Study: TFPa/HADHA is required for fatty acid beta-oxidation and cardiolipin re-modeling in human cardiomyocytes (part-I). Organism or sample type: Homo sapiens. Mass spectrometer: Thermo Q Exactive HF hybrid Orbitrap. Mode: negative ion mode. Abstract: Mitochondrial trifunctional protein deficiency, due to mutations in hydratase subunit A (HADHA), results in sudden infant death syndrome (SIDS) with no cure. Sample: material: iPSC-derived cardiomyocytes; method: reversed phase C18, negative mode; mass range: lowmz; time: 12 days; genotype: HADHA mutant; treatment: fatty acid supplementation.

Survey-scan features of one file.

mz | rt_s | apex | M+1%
115.9195 | 457 | 1.1e6 | -
508.3499 | 457 | 1.4e5 | -
212.0651 | 459 | 9.4e5 | -
116.9273 | 459 | 8.6e5 | -
115.9195 | 460 | 1.5e6 | -
784.6242 | 460 | 1.1e6 | 46
645.5244 | 460 | 1.6e5 | 56
711.6265 | 460 | 2.4e5 | 40
139.0059 | 461 | 3.5e5 | -
122.0348 | 461 | 2.1e5 | -
359.1538 | 461 | 1.5e5 | -
194.9881 | 461 | 1.4e5 | -
669.5688 | 461 | 1.3e6 | 44
655.5528 | 461 | 8.0e5 | 44
695.6398 | 461 | 2.7e5 | 29
684.6088 | 461 | 2.4e5 | -
685.6120 | 461 | 1.8e5 | 53
701.5735 | 461 | 1.6e5 | 65
212.0210 | 461 | 7.1e5 | 11
758.6082 | 461 | 2.4e5 | -
198.0588 | 461 | 2.1e5 | 18
212.0523 | 461 | 1.6e5 | -
715.5896 | 462 | 2.8e5 | 54
708.6524 | 463 | 9.4e5 | 47
733.6003 | 463 | 8.0e5 | 47
719.5845 | 463 | 6.4e5 | 41
694.6365 | 463 | 5.5e5 | -
759.6146 | 463 | 2.6e5 | -
420.3229 | 463 | 1.7e5 | -
577.4152 | 463 | 1.5e5 | -
605.4470 | 463 | 1.4e5 | 31
682.6367 | 463 | 4.6e5 | 52
810.6405 | 463 | 3.9e5 | 55
668.6213 | 463 | 3.6e5 | 51
819.6413 | 463 | 2.2e5 | 63
619.4622 | 463 | 2.2e5 | -
507.3758 | 463 | 1.9e5 | -
434.3387 | 463 | 1.9e5 | -
383.1747 | 463 | 1.4e5 | -
146.9649 | 464 | 1.4e6 | -
212.0557 | 464 | 2.4e5 | -
243.9532 | 464 | 2.4e5 | -
121.9429 | 464 | 1.5e5 | -
777.5939 | 464 | 1.5e5 | 71
139.0059 | 464 | 3.8e5 | -
211.2297 | 464 | 1.4e5 | -
212.9252 | 464 | 1.3e5 | -
226.0903 | 465 | 1.5e5 | -
134.0349 | 465 | 2.3e5 | -
403.3068 | 465 | 1.3e5 | -
272.0962 | 465 | 1.8e5 | -
215.8980 | 465 | 1.5e5 | -
493.3600 | 465 | 1.5e5 | -
726.6631 | 466 | 2.8e5 | 55
212.0966 | 466 | 1.4e5 | -
405.3042 | 466 | 1.4e5 | -
212.0214 | 467 | 4.7e5 | -
712.6481 | 467 | 2.4e5 | 51
702.6188 | 467 | 2.3e5 | 39
720.6530 | 467 | 2.0e5 | 54
729.6380 | 467 | 1.7e5 | -
673.4825 | 467 | 1.3e5 | -
212.1002 | 468 | 1.5e5 | -
694.6364 | 469 | 8.0e5 | 45
697.6112 | 469 | 5.8e5 | 49
684.6079 | 469 | 2.4e5 | -
794.5998 | 469 | 2.3e5 | -
795.5995 | 469 | 2.0e5 | 43
158.9381 | 469 | 1.8e5 | -
282.2521 | 469 | 1.6e5 | -
670.5924 | 469 | 7.5e5 | 44
680.6207 | 469 | 4.3e5 | 51
685.6113 | 469 | 2.0e5 | 48
116.9713 | 469 | 2.3e5 | -
711.6276 | 469 | 1.9e5 | -
508.3500 | 469 | 1.5e5 | -
112.9844 | 470 | 6.2e5 | -
143.9904 | 470 | 1.8e5 | -
212.0216 | 470 | 4.7e5 | -
395.2660 | 471 | 1.6e5 | -
114.9351 | 471 | 2.3e5 | -
116.9273 | 472 | 9.6e5 | -
394.2631 | 472 | 6.3e5 | -
212.1281 | 472 | 5.7e5 | -
817.6521 | 472 | 2.7e5 | -
818.6555 | 473 | 2.4e5 | -
481.3310 | 473 | 2.1e5 | -
119.9458 | 474 | 4.1e5 | -
370.2442 | 474 | 1.4e5 | -
212.0933 | 474 | 2.8e5 | -
212.0524 | 474 | 1.4e5 | -
220.0197 | 475 | 1.9e5 | -
239.0592 | 476 | 1.5e5 | -
212.1284 | 476 | 5.9e5 | -
211.2275 | 476 | 2.1e5 | -
212.9268 | 476 | 2.1e5 | -
420.3231 | 476 | 1.7e5 | -
262.9763 | 476 | 1.5e5 | -
493.3596 | 476 | 1.5e5 | -
165.0401 | 476 | 1.3e5 | -
107.0239 | 477 | 1.7e5 | -
215.8975 | 477 | 1.6e5 | -
246.9811 | 477 | 1.5e5 | -
212.1311 | 477 | 8.7e5 | -
577.4151 | 477 | 1.9e5 | -
208.3502 | 477 | 1.4e5 | -
369.1591 | 477 | 1.3e5 | -
212.1342 | 478 | 5.7e5 | -
142.0192 | 478 | 4.7e5 | 16
688.5644 | 478 | 2.7e5 | -
465.3263 | 478 | 2.1e5 | -
294.1794 | 478 | 2.0e5 | -
365.2675 | 478 | 2.0e5 | -
805.6246 | 478 | 1.8e5 | -
705.5569 | 478 | 1.7e5 | -
479.4832 | 478 | 2.7e5 | -
473.2830 | 478 | 2.3e5 | -
112.9844 | 478 | 8.5e5 | -
212.0206 | 478 | 7.8e5 | -
669.8796 | 478 | 1.7e5 | -
171.1467 | 479 | 1.4e6 | -
417.3223 | 479 | 9.5e5 | -
167.3920 | 479 | 8.7e5 | -
171.1514 | 479 | 7.1e5 | -
819.6403 | 479 | 6.6e5 | 61
167.3965 | 479 | 5.1e5 | -
311.1688 | 479 | 4.8e5 | -
434.3385 | 479 | 4.0e5 | -
141.0521 | 479 | 4.0e5 | -
167.6429 | 479 | 3.9e5 | -
662.2606 | 479 | 3.3e5 | -
705.9547 | 479 | 3.0e5 | -
666.5706 | 479 | 2.8e5 | -
879.8035 | 479 | 2.4e5 | -
164.8850 | 479 | 2.4e5 | -
688.5259 | 479 | 2.3e5 | -
167.6471 | 479 | 2.0e5 | -
293.1759 | 479 | 9.6e5 | -
683.9138 | 479 | 8.3e5 | 50
325.1843 | 479 | 6.4e5 | 16
683.2715 | 479 | 6.2e5 | -
709.6002 | 479 | 4.4e5 | -
777.5941 | 479 | 3.2e5 | -
907.8340 | 479 | 3.1e5 | -
678.6960 | 479 | 2.5e5 | -
164.8886 | 479 | 1.5e5 | -
683.2385 | 480 | 4.1e5 | 33
339.1999 | 480 | 2.9e5 | -
188.9710 | 480 | 3.9e5 | -
109.0395 | 480 | 3.7e5 | -
669.8875 | 480 | 2.3e5 | -
418.3258 | 480 | 2.2e5 | -
212.0564 | 481 | 3.4e5 | -
620.4636 | 481 | 2.1e5 | -
212.0156 | 481 | 6.6e5 | -
383.1745 | 481 | 3.5e5 | -
735.6153 | 481 | 2.5e5 | -
155.0008 | 481 | 2.2e5 | -
805.6249 | 481 | 2.2e5 | -
171.1018 | 481 | 1.9e5 | -
291.0074 | 481 | 1.7e5 | -
283.2559 | 481 | 1.6e5 | -
341.1278 | 481 | 1.5e5 | -
115.9195 | 482 | 1.5e6 | -
116.9273 | 482 | 1.1e6 | -
139.0059 | 482 | 9.7e5 | -
619.4626 | 482 | 4.0e5 | -
160.9729 | 482 | 2.6e5 | -
276.9918 | 482 | 2.1e5 | -
282.2521 | 482 | 1.9e5 | -
788.5458 | 482 | 1.9e5 | -
116.9713 | 482 | 1.9e5 | -
117.0446 | 482 | 1.7e5 | -
211.2290 | 482 | 1.9e5 | -
220.9599 | 482 | 1.6e5 | -
299.0063 | 482 | 1.4e5 | -
102.9556 | 482 | 1.4e5 | -
239.0953 | 482 | 1.4e5 | -
367.2441 | 483 | 1.5e6 | 22
828.6500 | 483 | 5.9e5 | 52
697.4642 | 483 | 3.7e5 | 47
331.2676 | 483 | 3.1e5 | -
379.2689 | 483 | 1.9e5 | -
721.6008 | 483 | 1.9e5 | -
695.5837 | 483 | 1.3e5 | -
208.3512 | 484 | 1.6e5 | -
120.0555 | 484 | 3.9e5 | -
220.0198 | 484 | 1.9e5 | -
215.8992 | 484 | 1.4e5 | -
737.6437 | 485 | 4.0e5 | 40
710.6242 | 485 | 3.7e5 | -
116.0242 | 485 | 2.1e5 | -
669.6170 | 485 | 1.5e5 | -
263.9501 | 485 | 1.4e5 | -
212.0524 | 485 | 1.4e5 | -
698.4674 | 485 | 1.4e5 | -
135.8936 | 485 | 1.4e5 | -
666.6416 | 486 | 1.3e6 | 53
652.6258 | 486 | 1.1e6 | 52
734.6685 | 486 | 9.4e5 | 46
